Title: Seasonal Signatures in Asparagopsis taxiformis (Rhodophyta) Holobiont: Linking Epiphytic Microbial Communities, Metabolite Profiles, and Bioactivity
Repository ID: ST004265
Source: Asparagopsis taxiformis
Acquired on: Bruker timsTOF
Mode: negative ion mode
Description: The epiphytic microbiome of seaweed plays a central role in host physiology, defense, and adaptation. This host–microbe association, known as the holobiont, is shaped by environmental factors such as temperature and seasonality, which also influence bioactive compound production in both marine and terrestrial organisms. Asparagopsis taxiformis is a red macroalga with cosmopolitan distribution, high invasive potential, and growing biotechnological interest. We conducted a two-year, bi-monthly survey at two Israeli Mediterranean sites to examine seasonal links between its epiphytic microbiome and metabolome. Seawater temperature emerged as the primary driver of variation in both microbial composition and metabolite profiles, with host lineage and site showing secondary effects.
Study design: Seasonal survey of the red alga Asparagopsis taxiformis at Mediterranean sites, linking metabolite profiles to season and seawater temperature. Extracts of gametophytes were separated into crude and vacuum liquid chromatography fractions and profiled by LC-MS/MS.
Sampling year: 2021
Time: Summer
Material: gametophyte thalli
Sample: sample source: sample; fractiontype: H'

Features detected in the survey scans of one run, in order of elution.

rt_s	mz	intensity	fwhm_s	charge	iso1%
475	347.015	1.7e3	9	-	-
476	824.941	3.0e3	15	-	-
476	788.965	2.0e3	15	-	-
479	533.153	3.0e3	10	-	-
479	878.685	1.4e3	7	-	-
479	240.751	1.3e3	7	-	-
480	491.322	3.0e3	11	-	-
480	512.756	2.3e3	5	-	-
480	557.495	1.6e3	5	-	-
481	849.409	2.5e3	6	1	68
481	551.343	2.2e3	11	-	-
482	507.115	3.3e3	5	-	-
482	383.174	2.5e3	23	-	-
483	840.823	4.0e3	12	-	-
483	353.233	3.7e3	7	-	-
483	509.113	3.4e3	5	-	-
483	487.203	1.6e3	5	-	-
483	876.800	1.4e3	5	-	-
485	411.139	3.3e3	6	-	-
485	433.121	2.9e3	7	-	-
485	188.905	1.5e3	22	-	-
485	339.236	1.3e3	11	-	-
486	393.264	1.6e3	10	-	-
487	776.919	1.3e3	5	-	-
488	327.290	2.6e3	11	-	-
488	495.288	2.5e3	4	-	-
488	343.170	2.5e3	8	-	-
488	457.296	1.4e3	29	-	-
488	221.067	1.4e3	20	-	-
489	461.326	2.5e3	7	-	-
489	287.201	2.2e3	4	-	-
489	443.301	1.8e3	7	-	-
489	184.823	1.5e3	7	-	-
490	489.269	1.4e3	26	-	-
491	451.206	3.1e3	10	-	-
491	419.282	2.1e3	7	-	-
491	345.247	1.5e3	7	-	-
491	443.280	1.4e3	22	-	-
491	521.177	1.3e3	8	-	-
492	327.196	3.2e3	5	-	-
